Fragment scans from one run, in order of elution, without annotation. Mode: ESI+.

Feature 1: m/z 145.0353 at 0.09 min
Peak m/z:
84.960; 97.008; 102.970; 121.966; 122.019
RA:
27; 11; 7; 6; 100

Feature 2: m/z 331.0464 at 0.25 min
Peak m/z:
56.965; 80.948; 82.945; 96.922; 98.919; 225.054; 243.066; 269.045; 287.054; 331.051
RA:
33; 81; 73; 100; 28; 42; 52; 32; 70; 57

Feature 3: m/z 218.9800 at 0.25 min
Peak m/z:
62.982; 80.948; 82.945; 90.977; 98.919; 159.051; 160.035; 177.061
RA:
3; 5; 100; 28; 2; 21; 3; 13

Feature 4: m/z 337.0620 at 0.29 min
Peak m/z:
132.003; 138.053; 146.019; 175.045; 203.077; 204.024; 217.056; 247.067; 279.056; 337.062
RA:
19; 7; 6; 10; 16; 30; 7; 7; 18; 100

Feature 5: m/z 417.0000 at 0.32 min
Peak m/z:
62.982; 80.948; 199.991; 255.032; 269.048; 323.021; 337.038; 359.043; 381.026; 382.028
RA:
5; 5; 28; 10; 7; 6; 8; 5; 100; 5

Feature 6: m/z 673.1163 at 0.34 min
Peak m/z:
132.003; 199.991; 203.077; 204.025; 279.057; 315.080; 316.083; 337.062; 338.064; 381.026
RA:
3; 8; 5; 11; 4; 67; 4; 100; 5; 36

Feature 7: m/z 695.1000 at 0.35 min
Peak m/z:
175.046; 199.990; 204.024; 269.049; 279.056; 287.059; 315.080; 337.061; 359.044; 403.009
RA:
5; 6; 15; 19; 6; 16; 16; 88; 100; 29

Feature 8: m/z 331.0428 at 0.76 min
Peak m/z:
56.965; 125.107; 164.023; 199.075; 225.055; 243.065; 261.075; 269.044; 287.055; 305.065
RA:
54; 14; 15; 27; 72; 71; 15; 48; 100; 39

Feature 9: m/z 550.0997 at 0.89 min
Peak m/z:
112.099; 146.061; 188.071; 205.097; 302.019; 322.061; 440.457; 484.865
RA:
6; 24; 100; 30; 8; 6; 6; 6

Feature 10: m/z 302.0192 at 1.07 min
Peak m/z:
70.065; 71.930; 72.937; 90.948; 99.948; 112.099; 114.935; 116.951; 132.945; 302.020
RA:
20; 5; 7; 15; 5; 100; 5; 7; 7; 8

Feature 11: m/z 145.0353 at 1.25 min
Peak m/z:
84.960; 97.008; 102.970; 118.065; 122.019
RA:
28; 9; 6; 22; 100

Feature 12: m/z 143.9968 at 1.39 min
Peak m/z:
84.960; 97.007; 102.970; 120.024; 120.981; 122.019
RA:
100; 13; 26; 30; 11; 35

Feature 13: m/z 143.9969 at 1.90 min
Peak m/z:
84.960; 97.008; 102.970; 120.024; 120.981; 122.019
RA:
100; 12; 23; 38; 15; 42

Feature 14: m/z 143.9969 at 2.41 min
Peak m/z:
78.997; 84.960; 97.008; 102.013; 102.970; 120.024; 120.981; 122.019
RA:
3; 100; 19; 4; 26; 47; 13; 61

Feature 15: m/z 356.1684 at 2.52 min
Peak m/z:
69.080; 98.108; 138.175; 289.125; 356.170
RA:
2; 3; 3; 3; 100

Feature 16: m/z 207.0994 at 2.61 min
Peak m/z:
84.960; 102.970; 120.981; 125.986; 143.996; 149.060; 184.160; 207.099
RA:
94; 15; 4; 6; 35; 5; 3; 100

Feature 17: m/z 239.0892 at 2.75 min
Peak m/z:
91.912; 114.127; 116.868; 120.081; 206.043; 221.166; 239.089
RA:
13; 11; 9; 23; 11; 20; 100

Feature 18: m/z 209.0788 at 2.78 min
Peak m/z:
84.960; 102.970; 120.981; 125.987; 133.943; 143.997; 149.060; 209.078
RA:
100; 36; 10; 10; 6; 37; 16; 11

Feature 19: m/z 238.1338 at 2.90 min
Peak m/z:
120.081; 206.118; 238.132
RA:
10; 56; 100

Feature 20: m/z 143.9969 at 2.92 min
Peak m/z:
56.965; 79.018; 84.960; 88.023; 97.008; 102.013; 102.970; 120.024; 120.981; 122.019
RA:
2; 3; 100; 5; 23; 2; 23; 54; 14; 69

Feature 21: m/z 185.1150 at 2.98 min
Peak m/z:
52.948; 84.960; 102.970; 116.002; 120.980; 124.133; 125.986; 143.996; 162.007; 185.115
RA:
1; 51; 13; 2; 3; 2; 2; 7; 10; 100

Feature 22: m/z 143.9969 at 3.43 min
Peak m/z:
56.965; 79.018; 84.960; 88.023; 97.008; 102.970; 120.024; 120.981; 121.966; 122.019
RA:
2; 6; 100; 4; 17; 26; 43; 12; 5; 80

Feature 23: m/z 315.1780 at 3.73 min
Peak m/z:
53.943; 64.933; 96.009; 168.102; 177.075; 255.113; 287.906; 315.177
RA:
2; 2; 2; 2; 2; 3; 3; 100

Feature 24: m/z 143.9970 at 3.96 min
Peak m/z:
60.958; 79.018; 84.960; 88.023; 97.008; 102.970; 120.024; 120.980; 121.966; 122.019
RA:
3; 7; 100; 3; 19; 26; 43; 11; 7; 82

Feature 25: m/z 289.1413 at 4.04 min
Peak m/z:
76.970; 90.977; 160.022; 204.081; 213.050; 242.908; 289.141
RA:
5; 63; 10; 6; 8; 6; 100

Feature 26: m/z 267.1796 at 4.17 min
Peak m/z:
76.050; 83.022; 84.081; 91.913; 102.848; 207.147; 225.112; 260.262; 267.179
RA:
4; 9; 5; 5; 4; 25; 18; 6; 100

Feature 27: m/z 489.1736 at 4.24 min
Peak m/z:
172.942; 190.953; 195.958; 327.163; 345.174; 363.184; 407.118; 425.131; 443.142; 444.147
RA:
34; 30; 9; 9; 18; 7; 16; 37; 100; 8

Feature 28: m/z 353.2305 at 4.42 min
Peak m/z:
58.960; 69.079; 230.139; 258.028; 353.230
RA:
2; 2; 3; 3; 100

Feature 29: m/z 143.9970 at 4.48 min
Peak m/z:
60.958; 79.018; 84.960; 88.023; 97.008; 102.970; 120.024; 120.981; 121.966; 122.019
RA:
9; 36; 100; 27; 17; 27; 32; 12; 15; 91

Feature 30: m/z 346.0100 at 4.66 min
Peak m/z:
70.065; 72.937; 90.948; 99.948; 112.099; 115.979; 117.959; 157.007; 243.009; 302.019
RA:
13; 7; 8; 8; 100; 8; 7; 7; 8; 48

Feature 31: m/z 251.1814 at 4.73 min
Peak m/z:
54.939; 184.007; 232.205; 233.210; 251.181
RA:
4; 6; 10; 6; 100

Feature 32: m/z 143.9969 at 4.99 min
Peak m/z:
62.929; 79.018; 84.960; 88.023; 97.008; 102.970; 120.024; 120.981; 121.966; 122.019
RA:
16; 38; 100; 37; 20; 22; 31; 13; 91; 77

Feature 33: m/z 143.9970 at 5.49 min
Peak m/z:
56.965; 62.929; 79.018; 84.960; 88.023; 97.007; 102.970; 120.023; 121.966; 122.019
RA:
15; 18; 90; 100; 60; 16; 24; 23; 92; 75

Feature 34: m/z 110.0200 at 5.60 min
Peak m/z:
67.055; 72.937; 77.999; 87.004; 90.948; 96.009
RA:
5; 3; 5; 100; 2; 14

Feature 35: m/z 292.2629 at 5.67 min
Peak m/z:
56.047; 62.016; 92.023; 95.943; 131.005; 132.066; 160.060; 292.263
RA:
3; 3; 3; 4; 4; 17; 23; 100

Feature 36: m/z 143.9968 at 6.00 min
Peak m/z:
56.965; 60.958; 62.929; 70.013; 79.018; 84.960; 88.023; 102.970; 121.966; 122.019
RA:
15; 12; 14; 16; 100; 62; 63; 16; 64; 45

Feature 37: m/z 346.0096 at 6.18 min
Peak m/z:
70.065; 72.937; 90.948; 112.099; 174.009; 229.998; 242.192; 242.214; 302.018; 328.194
RA:
19; 15; 6; 100; 6; 6; 9; 7; 38; 6

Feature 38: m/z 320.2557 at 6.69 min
Peak m/z:
54.928; 159.882; 179.006; 320.256
RA:
5; 7; 7; 100

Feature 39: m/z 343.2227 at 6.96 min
Peak m/z:
57.007; 70.066; 112.100; 162.058; 193.973; 275.788; 300.026; 302.020; 337.654; 343.223
RA:
5; 11; 57; 7; 7; 8; 8; 15; 7; 100

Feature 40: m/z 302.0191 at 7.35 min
Peak m/z:
70.065; 71.929; 72.937; 90.948; 99.948; 112.099; 116.951; 132.945; 174.009; 302.020
RA:
22; 4; 15; 10; 5; 100; 5; 5; 4; 8

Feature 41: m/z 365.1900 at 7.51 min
Peak m/z:
81.070; 264.985; 279.105; 281.119; 283.134; 299.131; 301.146; 302.149; 319.156; 337.168
RA:
5; 5; 10; 27; 13; 22; 100; 6; 75; 5

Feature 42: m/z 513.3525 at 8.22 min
Peak m/z:
77.969; 186.883; 211.070; 279.992; 317.895; 371.216; 406.098; 428.487; 495.343; 513.354
RA:
3; 3; 3; 2; 3; 6; 3; 2; 4; 100

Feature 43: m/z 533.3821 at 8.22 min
Peak m/z:
56.085; 91.911; 138.017; 165.884; 210.264; 253.141; 255.156; 533.381
RA:
4; 6; 4; 4; 4; 51; 100; 16

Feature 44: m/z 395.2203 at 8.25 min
Peak m/z:
116.972; 158.995; 173.011; 174.990; 177.006; 189.006; 203.020; 313.167; 331.178; 349.188
RA:
43; 35; 64; 96; 48; 100; 33; 48; 96; 57

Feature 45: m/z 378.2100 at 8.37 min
Peak m/z:
81.070; 91.914; 155.903; 333.153; 335.166; 337.182; 338.187; 353.179; 355.193; 378.215
RA:
5; 5; 5; 7; 37; 100; 7; 7; 92; 5

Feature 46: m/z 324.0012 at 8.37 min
Peak m/z:
80.948; 85.001; 107.058; 158.959; 181.951; 198.954; 212.969; 239.008; 251.982; 264.987
RA:
8; 8; 9; 16; 9; 8; 8; 14; 8; 100

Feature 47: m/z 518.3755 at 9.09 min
Peak m/z:
54.982; 58.941; 134.904; 199.848; 249.065; 305.130; 361.192; 417.255; 462.119; 473.317
RA:
6; 8; 10; 8; 8; 42; 100; 30; 9; 40

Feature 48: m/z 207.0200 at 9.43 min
Peak m/z:
83.061; 115.964; 116.972; 124.087; 133.974; 156.991; 165.113; 165.991; 184.002
RA:
3; 100; 4; 2; 39; 5; 12; 4; 12

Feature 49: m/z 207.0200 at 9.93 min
Peak m/z:
115.964; 116.972; 133.975; 156.991; 165.991; 184.002
RA:
100; 6; 35; 4; 6; 11

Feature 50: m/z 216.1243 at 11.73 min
Peak m/z:
107.060; 133.930; 134.071; 148.087; 151.940; 174.103; 175.098; 176.081; 199.098; 216.126
RA:
2; 3; 23; 19; 5; 4; 12; 3; 3; 100

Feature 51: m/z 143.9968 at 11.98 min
Peak m/z:
56.965; 62.929; 70.013; 79.018; 84.960; 88.023; 102.970; 120.965; 121.966; 122.019
RA:
17; 12; 13; 100; 79; 62; 17; 18; 65; 27

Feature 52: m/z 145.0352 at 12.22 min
Peak m/z:
62.929; 84.960; 97.008; 102.970; 103.956; 120.981; 121.966; 122.019
RA:
14; 19; 11; 4; 7; 2; 67; 100

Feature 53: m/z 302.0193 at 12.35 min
Peak m/z:
70.065; 72.937; 84.960; 90.948; 99.948; 112.099; 150.993; 229.998; 237.909; 256.884
RA:
13; 12; 7; 9; 8; 100; 8; 7; 44; 7

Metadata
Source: Homo sapiens
MS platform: Q Exactive
Time: Visit2
Extract: methanol-water (4:1)
Material: blood plasma
Clinical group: sleep deprivation
Sampling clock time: 5:20
Method: C18 positive mode Q Exactive
Study: ONR Primary - Human-Plasma
